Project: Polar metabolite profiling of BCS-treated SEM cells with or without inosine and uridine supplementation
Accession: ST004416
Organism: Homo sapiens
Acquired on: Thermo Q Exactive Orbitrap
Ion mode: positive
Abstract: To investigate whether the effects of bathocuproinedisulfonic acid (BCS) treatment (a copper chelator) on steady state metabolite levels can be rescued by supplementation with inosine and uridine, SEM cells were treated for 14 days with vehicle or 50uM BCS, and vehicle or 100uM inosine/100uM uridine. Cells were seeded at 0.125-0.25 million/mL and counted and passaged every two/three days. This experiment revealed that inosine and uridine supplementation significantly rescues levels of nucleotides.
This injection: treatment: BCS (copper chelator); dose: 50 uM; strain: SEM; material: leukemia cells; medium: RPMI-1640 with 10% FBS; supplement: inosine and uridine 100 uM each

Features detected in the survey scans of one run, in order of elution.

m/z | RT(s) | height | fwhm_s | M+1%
370.331 | 345 | 5.7e4 | 7 | -
220.081 | 346 | 1.1e5 | 44 | -
102.059 | 347 | 1.5e5 | 10 | -
197.056 | 347 | 7.1e4 | 21 | -
155.107 | 347 | 6.7e4 | 43 | -
123.097 | 348 | 3.6e5 | 18 | -
173.165 | 348 | 2.8e5 | 14 | -
413.021 | 348 | 1.2e5 | 67 | -
262.128 | 348 | 1.1e5 | 31 | -
237.169 | 348 | 8.5e4 | 21 | -
691.994 | 348 | 7.8e4 | 24 | -
709.491 | 348 | 5.7e4 | 10 | -
116.066 | 349 | 6.7e5 | 6 | -
305.268 | 349 | 1.1e5 | 23 | -
123.103 | 349 | 7.6e4 | 9 | -
489.361 | 349 | 7.2e4 | 24 | -
620.435 | 351 | 2.3e5 | 196 | 33
444.331 | 351 | 1.6e5 | 78 | -
188.128 | 351 | 1.1e5 | 49 | -
222.092 | 351 | 7.5e4 | 9 | -
200.055 | 351 | 7.4e4 | 7 | -
132.138 | 352 | 2.8e5 | 10 | -
424.363 | 352 | 1.2e5 | 19 | -
452.929 | 352 | 1.1e5 | 37 | -
432.280 | 352 | 8.1e4 | 22 | -
650.468 | 352 | 7.6e4 | 10 | -
241.154 | 353 | 5.8e5 | 25 | -
203.175 | 353 | 9.7e4 | 12 | -
142.086 | 353 | 7.3e4 | 16 | -
116.092 | 353 | 5.3e4 | 8 | -
427.087 | 353 | 5.1e4 | 7 | -
128.143 | 354 | 3.8e5 | 13 | -
244.079 | 354 | 1.2e5 | 40 | -
343.258 | 354 | 1.1e5 | 17 | -
388.253 | 354 | 9.4e4 | 24 | -
404.118 | 354 | 8.9e4 | 12 | -
152.070 | 354 | 7.7e4 | 20 | -
796.539 | 354 | 6.9e4 | 6 | -
696.950 | 354 | 6.8e4 | 14 | -
116.036 | 355 | 5.6e5 | 6 | -
116.077 | 355 | 3.2e5 | 22 | -
778.515 | 355 | 2.2e5 | 20 | 56
116.057 | 355 | 1.5e5 | 16 | -
342.060 | 355 | 1.0e5 | 35 | -
200.184 | 355 | 9.4e4 | 14 | -
506.347 | 355 | 8.9e4 | 17 | -
280.162 | 355 | 8.7e4 | 31 | -
614.482 | 355 | 7.8e4 | 12 | -
368.424 | 355 | 6.4e4 | 9 | -
419.112 | 355 | 6.4e4 | 18 | -
730.573 | 355 | 5.8e4 | 5 | -
436.931 | 356 | 2.7e5 | 49 | -
242.222 | 356 | 2.3e5 | 16 | -
163.111 | 356 | 1.2e5 | 30 | -
393.150 | 356 | 1.0e5 | 6 | -
469.399 | 356 | 9.8e4 | 17 | -
846.903 | 356 | 9.3e4 | 18 | -
171.185 | 356 | 8.0e4 | 8 | -
186.124 | 356 | 7.7e4 | 20 | -
237.163 | 356 | 7.5e4 | 9 | -
93.021 | 356 | 6.6e4 | 9 | -
291.253 | 356 | 6.3e4 | 12 | -
326.253 | 356 | 6.2e4 | 15 | -
155.045 | 356 | 5.9e4 | 8 | -
121.081 | 358 | 7.5e5 | 22 | -
157.097 | 358 | 2.9e5 | 24 | -
359.253 | 358 | 2.1e5 | 21 | -
119.085 | 358 | 1.4e5 | 10 | -
368.263 | 358 | 8.6e4 | 18 | -
163.133 | 358 | 8.2e4 | 13 | -
101.071 | 358 | 7.2e4 | 14 | -
370.331 | 358 | 6.6e4 | 15 | -
450.933 | 359 | 5.1e5 | 42 | -
501.389 | 359 | 3.3e5 | 16 | 29
118.122 | 359 | 2.0e5 | 13 | -
518.369 | 359 | 1.7e5 | 18 | -
166.122 | 359 | 1.4e5 | 9 | -
514.314 | 359 | 1.1e5 | 16 | -
468.389 | 359 | 9.9e4 | 54 | -
290.240 | 359 | 9.2e4 | 54 | -
71.939 | 359 | 9.1e4 | 16 | -
123.040 | 359 | 5.6e4 | 13 | -
201.160 | 359 | 4.6e4 | 6 | -
117.068 | 360 | 6.3e5 | 22 | -
150.058 | 360 | 2.3e5 | 17 | -
466.907 | 360 | 2.0e5 | 17 | -
122.080 | 360 | 1.5e5 | 20 | -
159.149 | 360 | 1.3e5 | 14 | -
141.139 | 360 | 1.3e5 | 12 | -
228.086 | 360 | 8.9e4 | 13 | -
121.087 | 360 | 8.6e4 | 15 | -
187.180 | 360 | 7.6e4 | 13 | -
396.198 | 360 | 7.2e4 | 30 | -
112.087 | 360 | 6.6e4 | 21 | -
176.139 | 360 | 6.5e4 | 5 | -
92.989 | 360 | 5.9e4 | 10 | -
116.076 | 361 | 6.0e5 | 16 | -
838.910 | 361 | 3.9e5 | 20 | 28
544.015 | 361 | 2.7e5 | 14 | 29
307.113 | 361 | 1.4e5 | 21 | -
112.075 | 361 | 9.9e4 | 13 | -
577.413 | 361 | 7.4e4 | 18 | -
830.905 | 362 | 1.4e5 | 51 | -
533.388 | 362 | 9.7e4 | 17 | -
334.160 | 362 | 7.6e4 | 13 | -
144.102 | 362 | 7.4e4 | 9 | -
157.170 | 363 | 5.4e5 | 14 | -
116.036 | 363 | 4.8e5 | 3 | -
116.085 | 363 | 1.8e5 | 18 | -
170.096 | 363 | 1.4e5 | 127 | -
501.002 | 363 | 1.2e5 | 43 | -
122.120 | 363 | 9.3e4 | 16 | -
117.102 | 363 | 9.1e4 | 20 | -
108.044 | 363 | 8.1e4 | 15 | -
277.199 | 363 | 7.3e4 | 10 | -
785.585 | 363 | 6.6e4 | 10 | -
203.062 | 363 | 6.3e4 | 5 | -
115.123 | 363 | 4.5e4 | 6 | -
440.942 | 364 | 3.3e5 | 27 | -
852.887 | 364 | 3.2e5 | 24 | -
512.042 | 364 | 1.9e5 | 14 | -
337.104 | 364 | 6.6e4 | 6 | -
194.085 | 364 | 6.3e4 | 9 | -
90.547 | 366 | 2.6e5 | 52 | -
229.154 | 366 | 1.9e5 | 27 | -
421.959 | 366 | 1.8e5 | 35 | -
410.373 | 366 | 1.6e5 | 115 | -
302.243 | 366 | 1.4e5 | 30 | -
854.885 | 366 | 1.3e5 | 27 | -
116.081 | 366 | 1.2e5 | 27 | -
496.938 | 366 | 1.0e5 | 28 | -
665.464 | 366 | 1.0e5 | 29 | -
172.152 | 367 | 2.0e5 | 195 | -
114.128 | 367 | 1.2e5 | 9 | -
122.081 | 367 | 7.5e4 | 6 | -
831.908 | 367 | 7.3e4 | 12 | -
424.363 | 367 | 7.3e4 | 8 | -
124.024 | 368 | 2.9e5 | 21 | -
459.974 | 368 | 2.5e5 | 34 | -
181.028 | 368 | 1.4e5 | 22 | -
140.002 | 368 | 9.3e4 | 13 | -
90.659 | 368 | 8.7e4 | 29 | -
449.337 | 368 | 7.7e4 | 17 | -
90.091 | 369 | 5.2e5 | 9 | -
457.303 | 369 | 3.6e5 | 73 | -
435.938 | 369 | 2.9e5 | 45 | -
206.077 | 369 | 2.5e5 | 20 | -
143.154 | 369 | 2.4e5 | 12 | -
101.107 | 369 | 2.1e5 | 12 | -
113.107 | 369 | 1.7e5 | 10 | -
853.889 | 369 | 1.5e5 | 16 | -
199.001 | 369 | 1.4e5 | 20 | -
286.248 | 369 | 1.2e5 | 45 | -
261.130 | 369 | 1.0e5 | 55 | -
129.139 | 370 | 1.7e5 | 12 | -
630.048 | 370 | 1.7e5 | 30 | -
161.165 | 370 | 1.2e5 | 6 | -
191.102 | 371 | 2.0e5 | 8 | -
168.149 | 371 | 1.9e5 | 12 | -
367.004 | 371 | 1.4e5 | 10 | -
146.165 | 371 | 1.4e5 | 25 | -
413.008 | 371 | 1.4e5 | 8 | -
262.128 | 371 | 1.2e5 | 15 | -
116.038 | 373 | 3.1e5 | 7 | -
710.997 | 373 | 2.1e5 | 9 | -
173.201 | 373 | 2.0e5 | 23 | -
189.123 | 373 | 1.8e5 | 25 | -
433.108 | 373 | 1.7e5 | 12 | -
299.037 | 373 | 1.6e5 | 14 | -
325.064 | 373 | 1.5e5 | 10 | -
160.097 | 373 | 1.5e5 | 27 | -
653.103 | 373 | 1.4e5 | 12 | -
284.133 | 373 | 1.1e5 | 8 | -
230.066 | 374 | 2.5e5 | 17 | -
575.129 | 374 | 1.8e5 | 10 | -
135.092 | 374 | 1.6e5 | 8 | -
345.080 | 374 | 1.5e5 | 50 | -
311.037 | 374 | 1.3e5 | 10 | -
403.084 | 374 | 1.1e5 | 5 | -
123.055 | 374 | 9.2e4 | 13 | -
303.081 | 375 | 6.3e5 | 14 | -
158.045 | 375 | 2.9e5 | 14 | -
786.162 | 375 | 2.3e5 | 13 | -
245.076 | 375 | 1.9e5 | 20 | -
278.123 | 375 | 1.9e5 | 17 | -
258.108 | 375 | 1.9e5 | 13 | -
462.091 | 375 | 1.8e5 | 15 | -
164.092 | 375 | 1.5e5 | 23 | -
345.165 | 375 | 1.4e5 | 12 | -
506.257 | 375 | 1.3e5 | 80 | -
200.176 | 375 | 1.2e5 | 6 | -
200.055 | 375 | 1.2e5 | 21 | -
462.162 | 375 | 1.1e5 | 14 | -
258.072 | 375 | 1.1e5 | 9 | -
174.128 | 375 | 1.1e5 | 106 | -
157.061 | 376 | 5.0e5 | 14 | -
273.071 | 376 | 3.0e5 | 13 | -
182.048 | 376 | 3.0e5 | 14 | -
681.029 | 376 | 2.7e5 | 13 | -
306.081 | 376 | 1.6e5 | 14 | -
